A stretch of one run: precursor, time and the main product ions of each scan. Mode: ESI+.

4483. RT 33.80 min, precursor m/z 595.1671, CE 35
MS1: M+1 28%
| m/z | rel. int. |
|---|---|
| 578.1576 | 999 |
| 577.2109 | 772 |
| 458.2679 | 330 |
| 457.1931 | 283 |
| 560.2115 | 275 |
| 530.2692 | 155 |
| 559.1825 | 148 |
| 476.2770 | 116 |
| 475.1814 | 111 |
| 512.2831 | 111 |

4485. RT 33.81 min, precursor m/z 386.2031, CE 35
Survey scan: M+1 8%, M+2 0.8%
| m/z | rel. int. |
|---|---|
| 294.8799 | 999 |
| 236.8205 | 282 |
| 258.7081 | 257 |
| 178.9621 | 109 |
| 369.3313 | 98 |
| 367.4548 | 80 |
| 342.3487 | 72 |
| 114.9822 | 72 |
| 328.3778 | 55 |
| 224.1516 | 48 |

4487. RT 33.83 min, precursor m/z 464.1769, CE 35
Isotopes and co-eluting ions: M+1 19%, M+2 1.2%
| m/z | rel. int. |
|---|---|
| 320.9277 | 999 |
| 339.0041 | 772 |
| 162.8799 | 207 |
| 320.0689 | 134 |
| 338.3587 | 57 |
| 428.8264 | 56 |
| 145.0075 | 54 |
| 446.3333 | 48 |
| 303.0679 | 33 |
| 333.2626 | 29 |

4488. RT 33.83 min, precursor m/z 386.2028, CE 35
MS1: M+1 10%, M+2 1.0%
| m/z | rel. int. |
|---|---|
| 294.9601 | 999 |
| 368.2105 | 432 |
| 369.0567 | 258 |
| 342.2822 | 184 |
| 236.9313 | 114 |
| 359.3188 | 87 |
| 224.1489 | 76 |
| 268.3300 | 53 |
| 358.2740 | 47 |
| 190.0493 | 40 |

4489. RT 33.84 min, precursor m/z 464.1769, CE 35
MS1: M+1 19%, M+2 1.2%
| m/z | rel. int. |
|---|---|
| 338.8449 | 999 |
| 320.9169 | 817 |
| 321.9485 | 619 |
| 339.9311 | 535 |
| 162.9430 | 214 |
| 320.2396 | 210 |
| 446.7439 | 91 |
| 303.1837 | 91 |
| 333.2423 | 87 |
| 144.9003 | 59 |

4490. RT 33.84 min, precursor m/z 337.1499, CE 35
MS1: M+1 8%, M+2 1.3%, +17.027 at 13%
| m/z | rel. int. |
|---|---|
| 319.0732 | 999 |
| 252.0412 | 38 |
| 301.2753 | 33 |

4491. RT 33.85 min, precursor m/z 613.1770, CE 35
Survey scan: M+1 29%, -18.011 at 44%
| m/z | rel. int. |
|---|---|
| 597.2009 | 999 |
| 579.2914 | 484 |
| 596.5139 | 410 |
| 409.1404 | 155 |
| 578.2596 | 136 |
| 593.5394 | 127 |
| 561.3489 | 98 |
| 485.1856 | 78 |
| 438.2148 | 77 |
| 344.1608 | 72 |

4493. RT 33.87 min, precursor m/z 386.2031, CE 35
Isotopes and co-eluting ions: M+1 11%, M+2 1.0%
| m/z | rel. int. |
|---|---|
| 294.9294 | 999 |
| 368.7019 | 934 |
| 258.8866 | 165 |
| 342.2572 | 152 |
| 340.3982 | 128 |
| 262.2941 | 112 |
| 377.7986 | 92 |
| 277.0663 | 92 |
| 236.8934 | 88 |
| 132.9837 | 74 |

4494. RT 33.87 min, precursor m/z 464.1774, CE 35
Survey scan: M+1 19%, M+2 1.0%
| m/z | rel. int. |
|---|---|
| 338.9013 | 999 |
| 320.7543 | 886 |
| 321.9266 | 562 |
| 339.9240 | 523 |
| 162.8572 | 168 |
| 303.0194 | 101 |
| 447.0971 | 78 |
| 421.2358 | 67 |
| 446.1671 | 56 |
| 144.9880 | 55 |

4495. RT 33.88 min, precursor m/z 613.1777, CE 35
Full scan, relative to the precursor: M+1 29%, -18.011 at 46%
| m/z | rel. int. |
|---|---|
| 597.2836 | 999 |
| 579.3290 | 957 |
| 453.1832 | 203 |
| 593.3860 | 186 |
| 550.0515 | 170 |
| 525.4164 | 132 |
| 306.2698 | 123 |
| 349.1482 | 111 |
| 241.0999 | 104 |
| 420.5181 | 99 |

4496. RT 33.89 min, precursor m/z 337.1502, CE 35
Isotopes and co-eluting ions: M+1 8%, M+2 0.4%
| m/z | rel. int. |
|---|---|
| 319.0848 | 999 |
| 252.1000 | 41 |
| 234.1752 | 22 |

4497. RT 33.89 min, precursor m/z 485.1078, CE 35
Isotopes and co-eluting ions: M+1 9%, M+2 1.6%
| m/z | rel. int. |
|---|---|
| 309.0999 | 999 |
| 467.3481 | 38 |
| 466.2690 | 27 |

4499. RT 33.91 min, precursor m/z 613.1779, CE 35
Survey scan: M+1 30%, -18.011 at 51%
| m/z | rel. int. |
|---|---|
| 597.2401 | 999 |
| 579.3660 | 362 |
| 596.4003 | 158 |
| 574.0527 | 157 |
| 578.1878 | 114 |
| 372.2592 | 93 |
| 590.6385 | 91 |
| 391.4289 | 81 |
| 512.9232 | 78 |
| 483.3128 | 59 |

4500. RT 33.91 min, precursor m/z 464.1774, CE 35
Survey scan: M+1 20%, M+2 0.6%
| m/z | rel. int. |
|---|---|
| 320.8559 | 999 |
| 338.9213 | 860 |
| 339.9069 | 834 |
| 321.9086 | 813 |
| 447.1338 | 309 |
| 162.9396 | 249 |
| 302.8326 | 118 |
| 320.2290 | 71 |
| 144.9724 | 65 |
| 333.2266 | 62 |

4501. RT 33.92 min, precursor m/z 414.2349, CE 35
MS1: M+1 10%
| m/z | rel. int. |
|---|---|
| 166.0981 | 999 |
| 396.4152 | 634 |
| 147.9947 | 620 |
| 293.0872 | 314 |
| 370.4084 | 254 |
| 231.1299 | 250 |
| 358.8214 | 236 |
| 295.1160 | 204 |
| 367.3552 | 172 |
| 371.1441 | 171 |

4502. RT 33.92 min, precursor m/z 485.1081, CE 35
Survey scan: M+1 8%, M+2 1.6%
| m/z | rel. int. |
|---|---|
| 309.1512 | 999 |

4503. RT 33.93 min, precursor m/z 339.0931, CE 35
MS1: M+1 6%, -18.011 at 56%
| m/z | rel. int. |
|---|---|
| 321.1917 | 999 |
| 320.3625 | 355 |
| 291.1548 | 148 |
| 303.1405 | 136 |
| 260.9757 | 136 |
| 158.9799 | 94 |
| 162.9149 | 87 |
| 177.0758 | 51 |
| 235.0313 | 49 |
| 293.2372 | 49 |

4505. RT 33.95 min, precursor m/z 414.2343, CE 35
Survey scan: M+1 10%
| m/z | rel. int. |
|---|---|
| 396.2076 | 999 |
| 166.1174 | 781 |
| 387.0724 | 768 |
| 368.1416 | 480 |
| 370.3419 | 380 |
| 404.8844 | 273 |
| 369.1669 | 257 |
| 188.9447 | 256 |
| 294.1468 | 247 |
| 154.0037 | 194 |

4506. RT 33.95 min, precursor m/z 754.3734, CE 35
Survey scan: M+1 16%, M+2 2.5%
| m/z | rel. int. |
|---|---|
| 625.2516 | 999 |
| 631.5322 | 981 |
| 708.8381 | 826 |
| 658.3118 | 782 |
| 717.0462 | 779 |
| 488.2917 | 641 |
| 551.9836 | 613 |
| 690.2058 | 608 |
| 501.3744 | 564 |
| 371.1349 | 552 |

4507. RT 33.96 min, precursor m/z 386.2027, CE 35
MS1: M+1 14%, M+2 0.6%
| m/z | rel. int. |
|---|---|
| 369.2495 | 999 |
| 343.2512 | 677 |
| 295.8654 | 594 |
| 295.0077 | 335 |
| 225.1083 | 231 |
| 378.3107 | 229 |
| 206.9524 | 212 |
| 369.9785 | 211 |
| 236.2385 | 192 |
| 349.9562 | 147 |

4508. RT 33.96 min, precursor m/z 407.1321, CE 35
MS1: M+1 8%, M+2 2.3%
| m/z | rel. int. |
|---|---|
| 353.0163 | 999 |
| 249.1859 | 597 |
| 207.0787 | 455 |
| 275.1037 | 452 |
| 362.1523 | 398 |
| 389.2988 | 301 |
| 189.0690 | 286 |
| 354.0605 | 231 |
| 335.1049 | 183 |
| 363.2621 | 171 |

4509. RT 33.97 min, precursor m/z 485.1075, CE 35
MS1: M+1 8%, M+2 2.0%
| m/z | rel. int. |
|---|---|
| 309.1446 | 999 |
| 466.3598 | 48 |

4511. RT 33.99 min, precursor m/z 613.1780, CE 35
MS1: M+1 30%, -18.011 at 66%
| m/z | rel. int. |
|---|---|
| 595.1766 | 999 |
| 577.2787 | 534 |
| 475.1284 | 84 |
| 559.2176 | 70 |
| 493.1837 | 35 |
| 457.2685 | 30 |

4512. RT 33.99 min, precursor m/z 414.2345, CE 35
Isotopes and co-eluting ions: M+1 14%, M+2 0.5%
| m/z | rel. int. |
|---|---|
| 396.0821 | 999 |
| 147.9931 | 577 |
| 166.0090 | 416 |
| 366.1775 | 369 |
| 352.0615 | 324 |
| 387.3531 | 312 |
| 361.4318 | 233 |
| 257.3102 | 212 |
| 296.2263 | 210 |
| 231.1438 | 200 |

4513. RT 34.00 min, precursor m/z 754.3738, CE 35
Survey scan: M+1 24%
| m/z | rel. int. |
|---|---|
| 491.2999 | 999 |
| 569.7593 | 948 |
| 745.2921 | 931 |
| 550.1750 | 892 |
| 488.2554 | 824 |
| 700.6054 | 782 |
| 254.0317 | 618 |
| 386.0077 | 617 |
| 358.9960 | 563 |
| 559.2819 | 561 |

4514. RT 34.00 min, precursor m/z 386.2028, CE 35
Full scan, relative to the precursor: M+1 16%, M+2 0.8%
| m/z | rel. int. |
|---|---|
| 296.0213 | 999 |
| 368.9131 | 980 |
| 369.9913 | 743 |
| 343.2613 | 368 |
| 259.0102 | 238 |
| 294.8492 | 213 |
| 237.1718 | 183 |
| 378.2662 | 176 |
| 259.8442 | 116 |
| 237.9516 | 107 |

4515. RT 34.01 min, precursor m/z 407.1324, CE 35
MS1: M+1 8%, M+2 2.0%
| m/z | rel. int. |
|---|---|
| 353.0920 | 999 |
| 207.1043 | 984 |
| 275.1395 | 777 |
| 249.1762 | 627 |
| 354.2126 | 610 |
| 362.3658 | 605 |
| 389.1839 | 589 |
| 250.1136 | 475 |
| 361.2349 | 327 |
| 164.9517 | 277 |

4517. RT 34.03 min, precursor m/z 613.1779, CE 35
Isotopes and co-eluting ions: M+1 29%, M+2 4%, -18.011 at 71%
| m/z | rel. int. |
|---|---|
| 595.1957 | 999 |
| 577.1895 | 584 |
| 559.2801 | 100 |
| 475.2551 | 77 |
| 457.3038 | 27 |
| 541.2278 | 21 |

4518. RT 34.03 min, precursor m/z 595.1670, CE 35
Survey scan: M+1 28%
| m/z | rel. int. |
|---|---|
| 577.1752 | 999 |
| 457.1774 | 373 |
| 559.2114 | 249 |
| 529.1688 | 140 |
| 475.2141 | 122 |
| 511.2001 | 106 |
| 541.1872 | 83 |
| 499.2372 | 62 |
| 523.2644 | 58 |
| 481.3257 | 40 |

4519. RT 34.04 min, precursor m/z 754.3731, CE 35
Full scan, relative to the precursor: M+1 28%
| m/z | rel. int. |
|---|---|
| 569.2834 | 999 |
| 736.4036 | 841 |
| 592.5113 | 779 |
| 515.1973 | 778 |
| 694.2875 | 667 |
| 607.2040 | 584 |
| 622.3603 | 486 |
| 600.0363 | 411 |
| 518.2340 | 411 |
| 416.6952 | 301 |

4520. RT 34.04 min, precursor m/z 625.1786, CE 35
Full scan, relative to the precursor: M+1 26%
| m/z | rel. int. |
|---|---|
| 301.0967 | 999 |
| 286.1407 | 65 |

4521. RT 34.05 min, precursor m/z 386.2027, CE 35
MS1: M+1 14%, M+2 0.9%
| m/z | rel. int. |
|---|---|
| 295.9617 | 999 |
| 369.1244 | 786 |
| 294.9426 | 594 |
| 343.2731 | 542 |
| 259.8749 | 370 |
| 369.8143 | 305 |
| 258.9383 | 265 |
| 284.2214 | 246 |
| 237.1248 | 196 |
| 237.7708 | 192 |

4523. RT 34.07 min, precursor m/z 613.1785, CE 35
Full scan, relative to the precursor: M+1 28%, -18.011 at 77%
| m/z | rel. int. |
|---|---|
| 595.1618 | 999 |
| 577.2935 | 575 |
| 475.1590 | 102 |
| 559.2462 | 79 |
| 493.1425 | 26 |
| 457.2822 | 25 |
| 541.1428 | 25 |

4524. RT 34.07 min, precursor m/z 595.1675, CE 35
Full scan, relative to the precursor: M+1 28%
| m/z | rel. int. |
|---|---|
| 577.2028 | 999 |
| 457.1745 | 386 |
| 559.1896 | 257 |
| 529.1890 | 140 |
| 511.1714 | 118 |
| 475.1921 | 115 |
| 541.2618 | 82 |
| 523.3056 | 57 |
| 499.1724 | 54 |
| 481.2489 | 45 |

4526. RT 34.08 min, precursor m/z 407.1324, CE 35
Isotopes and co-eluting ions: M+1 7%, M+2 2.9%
| m/z | rel. int. |
|---|---|
| 275.1240 | 999 |
| 389.1951 | 990 |
| 353.0746 | 782 |
| 362.3424 | 642 |
| 207.1286 | 307 |
| 249.1958 | 191 |
| 250.1484 | 179 |
| 245.0818 | 168 |
| 361.3394 | 164 |
| 371.3239 | 139 |

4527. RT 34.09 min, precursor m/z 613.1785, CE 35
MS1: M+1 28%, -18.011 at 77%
| m/z | rel. int. |
|---|---|
| 596.1336 | 999 |
| 578.1525 | 576 |
| 429.7927 | 73 |
| 560.3167 | 69 |
| 562.0739 | 40 |
| 420.6593 | 30 |
| 348.0775 | 29 |
| 528.4572 | 28 |
| 408.0773 | 26 |
| 390.3273 | 26 |

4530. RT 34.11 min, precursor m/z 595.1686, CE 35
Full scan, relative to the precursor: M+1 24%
| m/z | rel. int. |
|---|---|
| 577.1874 | 999 |
| 457.1395 | 398 |
| 559.1740 | 275 |
| 529.2168 | 159 |
| 475.2497 | 114 |
| 511.1609 | 113 |
| 541.3019 | 87 |
| 499.2736 | 57 |
| 523.2973 | 52 |
| 481.2553 | 39 |

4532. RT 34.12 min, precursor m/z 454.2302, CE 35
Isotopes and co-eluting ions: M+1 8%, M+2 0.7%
| m/z | rel. int. |
|---|---|
| 436.2722 | 999 |
| 206.1434 | 537 |
| 408.3215 | 447 |
| 409.2428 | 425 |
| 368.2045 | 238 |
| 370.1646 | 224 |
| 447.8391 | 183 |
| 406.0691 | 169 |
| 374.4445 | 155 |
| 249.0427 | 152 |

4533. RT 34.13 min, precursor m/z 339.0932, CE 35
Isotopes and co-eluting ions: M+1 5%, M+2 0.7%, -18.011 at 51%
| m/z | rel. int. |
|---|---|
| 321.1948 | 999 |
| 320.3004 | 321 |
| 163.0236 | 166 |
| 177.0238 | 152 |
| 303.0924 | 119 |
| 302.0720 | 89 |
| 147.0955 | 77 |
| 130.9896 | 40 |
| 285.3268 | 37 |
| 127.1011 | 33 |

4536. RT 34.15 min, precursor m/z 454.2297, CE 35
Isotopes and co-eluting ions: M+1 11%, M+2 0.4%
| m/z | rel. int. |
|---|---|
| 436.2380 | 999 |
| 205.8457 | 640 |
| 372.3925 | 579 |
| 437.3884 | 521 |
| 408.1326 | 499 |
| 278.1333 | 348 |
| 274.1556 | 343 |
| 447.9054 | 328 |
| 321.2423 | 271 |
| 325.1019 | 255 |

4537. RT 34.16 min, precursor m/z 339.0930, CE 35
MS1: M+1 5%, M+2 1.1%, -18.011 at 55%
| m/z | rel. int. |
|---|---|
| 321.1451 | 999 |
| 176.9979 | 189 |
| 162.8026 | 108 |
| 303.2912 | 99 |
| 261.0757 | 87 |
| 330.1097 | 58 |
| 289.2078 | 56 |
| 235.7385 | 55 |
| 307.0180 | 47 |
| 145.1529 | 43 |

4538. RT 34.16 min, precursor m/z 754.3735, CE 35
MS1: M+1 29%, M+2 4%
| m/z | rel. int. |
|---|---|
| 570.7505 | 999 |
| 737.3891 | 773 |
| 702.5653 | 760 |
| 522.2371 | 440 |
| 734.0018 | 322 |
| 747.2079 | 265 |
| 657.3655 | 258 |
| 675.4555 | 236 |
| 329.9181 | 207 |
| 640.6550 | 193 |

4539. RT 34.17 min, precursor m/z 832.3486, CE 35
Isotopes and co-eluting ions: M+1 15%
| m/z | rel. int. |
|---|---|
| 814.3906 | 999 |
| 648.6281 | 661 |
| 355.1828 | 519 |
| 670.4578 | 426 |
| 545.5364 | 390 |
| 639.6059 | 271 |
| 710.1199 | 270 |
| 627.2003 | 253 |
| 547.3719 | 252 |
| 585.0992 | 235 |

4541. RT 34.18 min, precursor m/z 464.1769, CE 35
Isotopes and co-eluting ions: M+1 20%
| m/z | rel. int. |
|---|---|
| 320.8722 | 999 |
| 338.9530 | 971 |
| 320.2538 | 284 |
| 162.8354 | 225 |
| 446.7624 | 112 |
| 144.8792 | 79 |
| 270.9051 | 47 |
| 356.1015 | 43 |
| 302.8257 | 42 |
| 266.9201 | 35 |

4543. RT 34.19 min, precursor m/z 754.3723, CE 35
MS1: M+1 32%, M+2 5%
| m/z | rel. int. |
|---|---|
| 680.4040 | 999 |
| 697.4828 | 999 |
| 635.0026 | 944 |
| 689.2679 | 810 |
| 570.7592 | 809 |
| 730.5138 | 753 |
| 627.4498 | 714 |
| 718.9886 | 573 |
| 735.4664 | 523 |
| 737.4653 | 478 |

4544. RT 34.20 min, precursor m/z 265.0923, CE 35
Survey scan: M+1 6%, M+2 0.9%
| m/z | rel. int. |
|---|---|
| 229.0580 | 999 |
| 247.0175 | 629 |
| 145.0001 | 137 |
| 132.9468 | 85 |
| 205.0327 | 79 |
| 219.2230 | 76 |
| 174.9987 | 47 |
| 172.9896 | 33 |
| 201.1347 | 25 |
| 211.0383 | 25 |

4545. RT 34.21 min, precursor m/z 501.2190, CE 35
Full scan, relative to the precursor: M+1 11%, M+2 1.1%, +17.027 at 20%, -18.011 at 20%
| m/z | rel. int. |
|---|---|
| 325.1684 | 999 |
| 483.4567 | 396 |
| 454.7685 | 343 |
| 472.0447 | 330 |
| 271.2014 | 200 |
| 286.2137 | 182 |
| 406.9085 | 146 |
| 281.2156 | 128 |
| 414.8974 | 121 |
| 217.1044 | 115 |

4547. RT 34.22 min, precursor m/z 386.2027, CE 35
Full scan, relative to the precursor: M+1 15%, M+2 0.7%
| m/z | rel. int. |
|---|---|
| 294.8674 | 999 |
| 368.8758 | 475 |
| 258.9673 | 271 |
| 236.9869 | 191 |
| 368.1758 | 153 |
| 114.8790 | 94 |
| 258.2917 | 60 |
| 206.8858 | 60 |
| 236.2923 | 44 |

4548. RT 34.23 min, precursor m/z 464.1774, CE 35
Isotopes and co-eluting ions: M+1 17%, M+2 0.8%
| m/z | rel. int. |
|---|---|
| 320.7990 | 999 |
| 338.9100 | 832 |
| 162.8366 | 180 |
| 144.9861 | 88 |
| 446.3690 | 75 |
| 333.2798 | 53 |
| 428.3586 | 31 |
| 158.8816 | 29 |
| 252.9474 | 28 |
| 447.0201 | 25 |

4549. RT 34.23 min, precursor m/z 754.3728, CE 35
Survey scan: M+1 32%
| m/z | rel. int. |
|---|---|
| 570.2905 | 999 |
| 570.9293 | 882 |
| 629.7098 | 393 |
| 737.2460 | 361 |
| 736.4750 | 244 |
| 478.4607 | 193 |
| 363.0212 | 142 |
| 580.2380 | 132 |
| 662.1842 | 122 |
| 640.4297 | 112 |

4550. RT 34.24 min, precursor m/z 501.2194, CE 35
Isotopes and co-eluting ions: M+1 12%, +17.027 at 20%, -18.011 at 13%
| m/z | rel. int. |
|---|---|
| 482.2145 | 999 |
| 483.3900 | 726 |
| 325.0067 | 532 |
| 462.0080 | 348 |
| 363.0443 | 308 |
| 265.0952 | 270 |
| 312.2803 | 270 |
| 321.0880 | 253 |
| 408.8492 | 251 |
| 396.3015 | 211 |

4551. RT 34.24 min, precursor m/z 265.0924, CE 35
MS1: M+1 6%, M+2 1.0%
| m/z | rel. int. |
|---|---|
| 228.9612 | 999 |
| 247.1165 | 619 |
| 144.9909 | 99 |
| 219.1017 | 97 |
| 174.9919 | 86 |
| 148.8804 | 61 |
| 205.1332 | 51 |
| 248.2314 | 44 |
| 157.0349 | 38 |
| 177.9632 | 37 |

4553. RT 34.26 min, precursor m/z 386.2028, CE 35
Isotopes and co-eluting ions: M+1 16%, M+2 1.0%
| m/z | rel. int. |
|---|---|
| 295.0873 | 999 |
| 368.8387 | 652 |
| 258.8543 | 390 |
| 236.8704 | 321 |
| 206.7795 | 127 |
| 368.0534 | 118 |
| 114.9510 | 102 |
| 257.9960 | 58 |
| 276.9872 | 55 |
| 162.9214 | 53 |

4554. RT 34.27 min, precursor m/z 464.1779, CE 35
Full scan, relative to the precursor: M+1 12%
| m/z | rel. int. |
|---|---|
| 338.8562 | 999 |
| 320.8621 | 907 |
| 446.2101 | 106 |
| 162.9638 | 99 |
| 303.0276 | 75 |
| 252.9514 | 70 |
| 288.1508 | 70 |
| 418.1163 | 58 |
| 434.0703 | 57 |
| 333.3699 | 56 |

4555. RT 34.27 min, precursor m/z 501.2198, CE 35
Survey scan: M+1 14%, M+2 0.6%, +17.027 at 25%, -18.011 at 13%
| m/z | rel. int. |
|---|---|
| 483.4651 | 999 |
| 325.1924 | 587 |
| 399.4383 | 399 |
| 270.1209 | 344 |
| 339.2096 | 344 |
| 294.7009 | 339 |
| 452.8266 | 327 |
| 223.1494 | 272 |
| 359.1576 | 254 |
| 332.1313 | 253 |

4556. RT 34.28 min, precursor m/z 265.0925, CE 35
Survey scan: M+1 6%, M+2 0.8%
| m/z | rel. int. |
|---|---|
| 229.0390 | 999 |
| 247.0672 | 723 |
| 205.0826 | 111 |
| 219.0410 | 74 |
| 248.1036 | 62 |
| 148.9600 | 59 |
| 174.9639 | 54 |
| 201.0729 | 50 |
| 230.0524 | 48 |
| 145.1000 | 47 |

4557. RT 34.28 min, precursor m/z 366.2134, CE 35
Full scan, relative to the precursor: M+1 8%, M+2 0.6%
| m/z | rel. int. |
|---|---|
| 313.0998 | 999 |
| 331.1130 | 378 |
| 133.0237 | 371 |
| 295.0400 | 145 |
| 348.1904 | 130 |
| 123.0560 | 104 |
| 168.8215 | 68 |
| 151.0313 | 51 |
| 204.8658 | 30 |
| 158.8745 | 30 |

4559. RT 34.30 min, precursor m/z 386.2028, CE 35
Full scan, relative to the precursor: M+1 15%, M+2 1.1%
| m/z | rel. int. |
|---|---|
| 294.8890 | 999 |
| 368.7480 | 643 |
| 236.8836 | 298 |
| 258.9583 | 239 |
| 206.8748 | 89 |
| 258.2651 | 78 |
| 114.9320 | 63 |
| 367.6803 | 62 |
| 149.9586 | 35 |
| 132.8690 | 33 |

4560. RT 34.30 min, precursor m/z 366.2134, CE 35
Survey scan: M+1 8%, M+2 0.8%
| m/z | rel. int. |
|---|---|
| 313.1075 | 999 |
| 331.1025 | 328 |
| 132.9689 | 256 |
| 348.1924 | 147 |
| 294.7264 | 101 |
| 168.9704 | 64 |
| 123.0280 | 61 |
| 151.0555 | 58 |
| 158.9380 | 30 |

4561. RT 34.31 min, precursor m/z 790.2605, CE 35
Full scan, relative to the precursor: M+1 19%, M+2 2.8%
| m/z | rel. int. |
|---|---|
| 422.0704 | 999 |
| 392.1327 | 519 |
| 554.1719 | 500 |
| 657.9028 | 165 |
| 524.2020 | 94 |
| 605.1866 | 92 |
| 318.1096 | 58 |
| 302.0390 | 52 |
| 552.2402 | 52 |
| 702.3928 | 38 |

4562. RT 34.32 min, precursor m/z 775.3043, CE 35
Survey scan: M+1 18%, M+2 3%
| m/z | rel. int. |
|---|---|
| 590.1813 | 999 |
| 406.1772 | 600 |
| 407.1816 | 534 |
| 756.7221 | 442 |
| 595.5231 | 401 |
| 749.2269 | 271 |
| 590.9440 | 271 |
| 651.3759 | 244 |
| 465.1033 | 210 |
| 752.0696 | 209 |

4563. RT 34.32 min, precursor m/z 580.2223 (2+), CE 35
| m/z | rel. int. |
|---|---|
| 396.0180 | 999 |
| 423.2020 | 632 |
| 791.1150 | 372 |
| 513.9314 | 311 |
| 462.0643 | 140 |
| 658.7881 | 121 |
| 790.5001 | 113 |
| 330.0138 | 75 |
| 555.1257 | 72 |
| 422.3912 | 71 |

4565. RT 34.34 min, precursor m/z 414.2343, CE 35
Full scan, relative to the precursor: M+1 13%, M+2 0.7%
| m/z | rel. int. |
|---|---|
| 396.1835 | 999 |
| 360.6527 | 772 |
| 370.1875 | 608 |
| 378.4205 | 254 |
| 135.0130 | 226 |
| 383.9270 | 160 |
| 213.2199 | 149 |
| 187.0833 | 137 |
| 330.0809 | 137 |
| 340.7323 | 132 |

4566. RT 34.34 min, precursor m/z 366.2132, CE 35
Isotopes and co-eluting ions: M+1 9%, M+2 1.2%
| m/z | rel. int. |
|---|---|
| 313.1380 | 999 |
| 331.0377 | 433 |
| 133.0856 | 293 |
| 295.0133 | 121 |
| 348.1485 | 109 |
| 168.8202 | 96 |
| 123.0795 | 69 |
| 151.0568 | 55 |
| 191.0158 | 48 |
| 159.1483 | 26 |

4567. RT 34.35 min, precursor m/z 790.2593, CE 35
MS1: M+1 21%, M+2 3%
| m/z | rel. int. |
|---|---|
| 421.9955 | 999 |
| 392.1326 | 689 |
| 554.1266 | 649 |
| 605.0147 | 121 |
| 658.0706 | 103 |
| 605.7737 | 83 |
| 463.9720 | 40 |
| 699.6835 | 36 |
| 524.4054 | 35 |
| 552.3480 | 34 |

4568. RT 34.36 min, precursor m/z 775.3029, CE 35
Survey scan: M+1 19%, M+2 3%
| m/z | rel. int. |
|---|---|
| 590.4016 | 999 |
| 612.6780 | 447 |
| 719.5715 | 329 |
| 736.8792 | 328 |
| 407.3687 | 322 |
| 741.1456 | 293 |
| 697.4302 | 274 |
| 424.1081 | 272 |
| 571.3756 | 233 |
| 743.2425 | 191 |

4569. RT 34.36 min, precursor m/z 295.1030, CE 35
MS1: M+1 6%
| m/z | rel. int. |
|---|---|
| 277.0154 | 999 |
| 114.9395 | 650 |
| 258.9938 | 599 |
| 149.9880 | 306 |
| 241.0978 | 282 |
| 144.9210 | 257 |
| 132.8824 | 244 |
| 96.9133 | 238 |
| 249.1350 | 155 |
| 247.1587 | 152 |

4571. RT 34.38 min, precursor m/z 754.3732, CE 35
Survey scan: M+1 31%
| m/z | rel. int. |
|---|---|
| 639.3366 | 999 |
| 569.7349 | 424 |
| 579.6960 | 307 |
| 580.6520 | 210 |
| 729.1028 | 181 |
| 735.1624 | 167 |
| 736.4418 | 147 |
| 710.2385 | 132 |
| 424.0958 | 115 |
| 569.0526 | 93 |

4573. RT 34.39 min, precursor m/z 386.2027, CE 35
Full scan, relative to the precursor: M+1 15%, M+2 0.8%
| m/z | rel. int. |
|---|---|
| 295.9829 | 999 |
| 369.1394 | 826 |
| 294.9519 | 599 |
| 343.2381 | 570 |
| 370.0224 | 374 |
| 325.3413 | 179 |
| 329.1368 | 143 |
| 206.9659 | 137 |
| 302.2156 | 133 |
| 294.3098 | 131 |

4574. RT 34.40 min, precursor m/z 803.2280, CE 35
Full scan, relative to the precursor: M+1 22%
| m/z | rel. int. |
|---|---|
| 479.1851 | 999 |
| 641.1270 | 589 |
| 317.1938 | 452 |
| 640.5129 | 75 |
| 762.4076 | 41 |
| 784.7930 | 40 |
| 785.5070 | 37 |
| 759.5004 | 33 |
| 618.3787 | 31 |
| 745.0106 | 28 |

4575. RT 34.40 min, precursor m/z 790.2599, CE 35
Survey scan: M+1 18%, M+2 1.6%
| m/z | rel. int. |
|---|---|
| 422.0472 | 999 |
| 554.1383 | 716 |
| 392.2639 | 600 |
| 605.4617 | 224 |
| 658.1974 | 135 |
| 741.6140 | 126 |
| 636.2198 | 93 |
| 700.2338 | 71 |
| 745.8947 | 71 |
| 553.1029 | 61 |

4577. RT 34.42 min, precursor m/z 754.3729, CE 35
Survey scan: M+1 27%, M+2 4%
| m/z | rel. int. |
|---|---|
| 639.3340 | 999 |
| 678.7106 | 402 |
| 376.1699 | 341 |
| 693.4221 | 215 |
| 723.4029 | 205 |
| 562.3842 | 205 |
| 736.7583 | 202 |
| 572.5868 | 181 |
| 612.4144 | 145 |
| 506.0706 | 121 |

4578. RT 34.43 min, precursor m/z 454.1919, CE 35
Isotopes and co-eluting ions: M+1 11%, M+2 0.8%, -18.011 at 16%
| m/z | rel. int. |
|---|---|
| 274.1756 | 999 |
| 436.1983 | 158 |
| 161.9604 | 105 |
| 180.0020 | 94 |
| 256.2008 | 91 |
| 292.0352 | 77 |
| 133.0393 | 27 |

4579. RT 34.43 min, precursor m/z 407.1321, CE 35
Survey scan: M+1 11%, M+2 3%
| m/z | rel. int. |
|---|---|
| 362.2718 | 999 |
| 275.1672 | 945 |
| 389.2306 | 708 |
| 302.2039 | 226 |
| 244.0839 | 196 |
| 388.1663 | 156 |
| 303.2617 | 150 |
| 371.1046 | 146 |
| 340.1218 | 132 |
| 199.2279 | 106 |

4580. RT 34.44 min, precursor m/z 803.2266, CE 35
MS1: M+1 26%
| m/z | rel. int. |
|---|---|
| 479.1558 | 999 |
| 641.1456 | 825 |
| 317.1865 | 411 |
| 785.4493 | 94 |
| 461.3470 | 57 |
| 727.8132 | 49 |
| 648.0218 | 47 |
| 759.2595 | 46 |
| 718.6332 | 43 |
| 784.2642 | 37 |

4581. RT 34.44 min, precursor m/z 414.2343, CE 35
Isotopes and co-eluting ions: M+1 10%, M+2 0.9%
| m/z | rel. int. |
|---|---|
| 396.3515 | 999 |
| 395.6687 | 519 |
| 368.1645 | 493 |
| 360.6914 | 475 |
| 282.0336 | 455 |
| 350.0826 | 410 |
| 252.2804 | 391 |
| 400.0121 | 283 |
| 265.9567 | 277 |
| 295.0150 | 269 |

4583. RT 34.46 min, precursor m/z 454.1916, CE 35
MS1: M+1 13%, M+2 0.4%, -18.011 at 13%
| m/z | rel. int. |
|---|---|
| 274.1228 | 999 |
| 179.9658 | 114 |
| 436.2419 | 109 |
| 256.1938 | 106 |
| 161.9845 | 91 |
| 292.0919 | 46 |

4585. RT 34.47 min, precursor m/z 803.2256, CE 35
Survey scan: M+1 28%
| m/z | rel. int. |
|---|---|
| 479.2009 | 999 |
| 641.0349 | 987 |
| 317.1517 | 402 |
| 787.5679 | 46 |
| 380.9310 | 43 |
| 286.8749 | 38 |
| 670.3296 | 38 |
| 683.1018 | 32 |
| 392.0454 | 30 |
| 530.8466 | 27 |

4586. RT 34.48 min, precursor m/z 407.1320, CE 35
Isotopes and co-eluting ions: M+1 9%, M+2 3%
| m/z | rel. int. |
|---|---|
| 362.3194 | 999 |
| 389.3204 | 542 |
| 388.3575 | 456 |
| 275.1288 | 357 |
| 302.2374 | 230 |
| 363.2777 | 226 |
| 397.7047 | 134 |
| 360.0537 | 130 |
| 301.2614 | 128 |
| 244.9777 | 121 |

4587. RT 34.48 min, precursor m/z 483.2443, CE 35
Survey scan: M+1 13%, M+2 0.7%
| m/z | rel. int. |
|---|---|
| 465.3366 | 999 |
| 399.1546 | 58 |
| 447.1176 | 48 |
| 429.2982 | 45 |
| 308.9986 | 29 |

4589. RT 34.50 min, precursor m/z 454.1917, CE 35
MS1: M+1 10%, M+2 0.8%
| m/z | rel. int. |
|---|---|
| 274.1766 | 999 |
| 436.2105 | 115 |
| 256.2297 | 114 |
| 180.0145 | 108 |
| 161.9833 | 98 |
| 292.0494 | 46 |
| 133.0526 | 33 |

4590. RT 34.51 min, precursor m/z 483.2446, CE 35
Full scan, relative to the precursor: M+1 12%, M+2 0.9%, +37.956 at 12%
| m/z | rel. int. |
|---|---|
| 465.2675 | 999 |
| 399.2581 | 66 |
| 447.2684 | 65 |
| 429.2896 | 39 |
| 321.2034 | 29 |
| 308.8797 | 24 |
| 439.1596 | 21 |

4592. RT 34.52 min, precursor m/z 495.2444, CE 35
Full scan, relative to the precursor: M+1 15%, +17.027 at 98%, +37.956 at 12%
| m/z | rel. int. |
|---|---|
| 486.0136 | 999 |
| 477.0901 | 745 |
| 333.1458 | 735 |
| 478.4579 | 582 |
| 371.2576 | 500 |
| 366.2748 | 451 |
| 430.8759 | 373 |
| 451.8170 | 302 |
| 335.3890 | 241 |
| 441.0074 | 231 |

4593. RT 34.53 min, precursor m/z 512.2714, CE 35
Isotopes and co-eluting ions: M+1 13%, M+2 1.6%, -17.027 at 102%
| m/z | rel. int. |
|---|---|
| 494.3285 | 999 |
| 350.0077 | 498 |
| 365.0613 | 192 |
| 383.2682 | 155 |
| 446.2737 | 142 |
| 381.2115 | 120 |
| 495.5710 | 108 |
| 328.9824 | 108 |
| 189.0826 | 101 |
| 428.7040 | 101 |

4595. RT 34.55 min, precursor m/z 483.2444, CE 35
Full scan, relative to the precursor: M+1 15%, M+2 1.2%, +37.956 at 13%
| m/z | rel. int. |
|---|---|
| 465.3574 | 999 |
| 399.2957 | 84 |
| 447.2148 | 45 |
| 439.2422 | 36 |
| 146.9403 | 32 |

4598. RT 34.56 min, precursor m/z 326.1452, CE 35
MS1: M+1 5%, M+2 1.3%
| m/z | rel. int. |
|---|---|
| 290.8761 | 999 |
| 269.2469 | 411 |
| 230.8799 | 223 |
| 308.1723 | 110 |
| 268.0990 | 104 |
| 273.1033 | 79 |
| 249.0330 | 75 |
| 270.2084 | 47 |
| 146.9217 | 46 |
| 104.8984 | 26 |

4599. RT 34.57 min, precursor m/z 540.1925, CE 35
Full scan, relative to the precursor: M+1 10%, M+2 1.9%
| m/z | rel. int. |
|---|---|
| 274.1443 | 999 |
| 372.1030 | 479 |
| 522.2986 | 365 |
| 292.2156 | 145 |
| 244.1085 | 131 |
| 518.0890 | 94 |
| 377.1159 | 83 |
| 421.3342 | 81 |
| 230.8756 | 64 |
| 411.0989 | 61 |

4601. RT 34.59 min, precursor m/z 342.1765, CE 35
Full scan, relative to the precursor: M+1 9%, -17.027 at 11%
| m/z | rel. int. |
|---|---|
| 324.2180 | 999 |
| 323.1823 | 923 |
| 324.9164 | 889 |
| 178.9559 | 763 |
| 162.9464 | 627 |
| 180.0017 | 560 |
| 297.2227 | 325 |
| 207.0761 | 154 |
| 116.9469 | 79 |
| 135.0102 | 52 |

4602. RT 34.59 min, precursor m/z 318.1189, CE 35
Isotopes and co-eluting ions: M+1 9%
| m/z | rel. int. |
|---|---|
| 156.0689 | 999 |
| 139.0078 | 126 |
| 300.1522 | 105 |
| 300.9293 | 101 |
| 138.0877 | 60 |
| 299.1362 | 37 |

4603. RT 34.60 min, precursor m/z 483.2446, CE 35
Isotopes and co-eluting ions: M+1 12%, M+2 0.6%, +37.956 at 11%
| m/z | rel. int. |
|---|---|
| 467.3324 | 999 |
| 309.0785 | 259 |
| 466.2895 | 250 |
| 441.3192 | 163 |
| 305.1532 | 100 |
| 439.4876 | 98 |
| 312.1059 | 95 |
| 353.2893 | 95 |
| 191.1796 | 86 |
| 384.3452 | 69 |

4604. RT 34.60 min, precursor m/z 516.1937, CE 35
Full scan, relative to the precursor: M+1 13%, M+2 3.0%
| m/z | rel. int. |
|---|---|
| 248.9222 | 999 |
| 472.3427 | 908 |
| 424.9368 | 528 |
| 443.3643 | 469 |
| 407.0135 | 326 |
| 354.3046 | 189 |
| 455.4408 | 184 |
| 406.3436 | 182 |
| 310.1603 | 172 |
| 387.2772 | 132 |

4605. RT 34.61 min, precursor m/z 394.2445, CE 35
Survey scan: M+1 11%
| m/z | rel. int. |
|---|---|
| 376.1086 | 999 |
| 169.1028 | 476 |
| 151.0388 | 390 |
| 377.1895 | 379 |
| 133.0650 | 346 |
| 384.7738 | 299 |
| 232.0883 | 252 |
| 313.0140 | 243 |
| 305.3001 | 157 |
| 250.9883 | 148 |

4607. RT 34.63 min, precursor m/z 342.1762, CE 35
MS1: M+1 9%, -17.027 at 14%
| m/z | rel. int. |
|---|---|
| 323.1772 | 999 |
| 178.9517 | 767 |
| 324.2360 | 695 |
| 324.9013 | 646 |
| 162.9427 | 590 |
| 179.9943 | 343 |
| 297.2166 | 161 |
| 207.0567 | 126 |
| 116.9678 | 75 |
| 208.0955 | 28 |

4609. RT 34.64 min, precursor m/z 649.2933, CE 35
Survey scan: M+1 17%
| m/z | rel. int. |
|---|---|
| 631.2422 | 999 |
| 473.1917 | 718 |
| 528.4038 | 401 |
| 616.8244 | 355 |
| 613.1531 | 320 |
| 591.0767 | 311 |
| 455.0082 | 264 |
| 526.1939 | 258 |
| 469.4211 | 256 |
| 567.5599 | 242 |

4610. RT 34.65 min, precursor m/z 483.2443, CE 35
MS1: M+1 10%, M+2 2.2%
| m/z | rel. int. |
|---|---|
| 467.3910 | 999 |
| 441.3052 | 475 |
| 347.2120 | 361 |
| 309.1378 | 311 |
| 466.5533 | 269 |
| 369.2821 | 260 |
| 323.3143 | 219 |
| 352.8972 | 116 |
| 403.8283 | 109 |
| 455.4171 | 108 |

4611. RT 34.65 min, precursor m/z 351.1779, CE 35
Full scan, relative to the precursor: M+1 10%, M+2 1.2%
| m/z | rel. int. |
|---|---|
| 266.0833 | 999 |
| 248.1919 | 215 |
| 333.1918 | 79 |

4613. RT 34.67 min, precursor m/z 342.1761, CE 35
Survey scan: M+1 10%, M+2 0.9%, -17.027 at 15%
| m/z | rel. int. |
|---|---|
| 324.7585 | 999 |
| 178.9653 | 905 |
| 323.2071 | 821 |
| 162.8288 | 495 |
| 180.0338 | 255 |
| 324.0223 | 112 |
| 297.0979 | 102 |
| 207.1367 | 70 |
| 117.0385 | 67 |

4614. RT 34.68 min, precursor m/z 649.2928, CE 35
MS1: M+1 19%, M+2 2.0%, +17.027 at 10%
| m/z | rel. int. |
|---|---|
| 631.2930 | 999 |
| 473.4160 | 326 |
| 506.0909 | 265 |
| 486.5250 | 247 |
| 429.3353 | 208 |
| 517.2794 | 204 |
| 595.9582 | 177 |
| 605.1839 | 167 |
| 452.8585 | 159 |
| 487.3027 | 144 |

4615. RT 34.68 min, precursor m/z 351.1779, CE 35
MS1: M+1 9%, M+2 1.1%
| m/z | rel. int. |
|---|---|
| 266.1810 | 999 |
| 248.2029 | 218 |
| 333.1544 | 70 |

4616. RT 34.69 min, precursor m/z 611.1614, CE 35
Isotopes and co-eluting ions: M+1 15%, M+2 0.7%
| m/z | rel. int. |
|---|---|
| 593.1783 | 999 |
| 473.1888 | 318 |
| 575.1719 | 272 |
| 491.2828 | 119 |
| 545.2225 | 117 |
| 527.1710 | 99 |
| 557.2642 | 66 |
| 287.1479 | 63 |
| 539.2485 | 50 |
| 515.3420 | 42 |

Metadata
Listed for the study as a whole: Petroselinum crispum, blank sample
MS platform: LTQ-FT (Thermo Fisher Scientific)
Sample: tissue: shoot; organism: Petroselinum crispum; treatment: cultivation shelf grown, 34S labeled; cultivar: Paramount
Project: LC-MS analysis of parsley
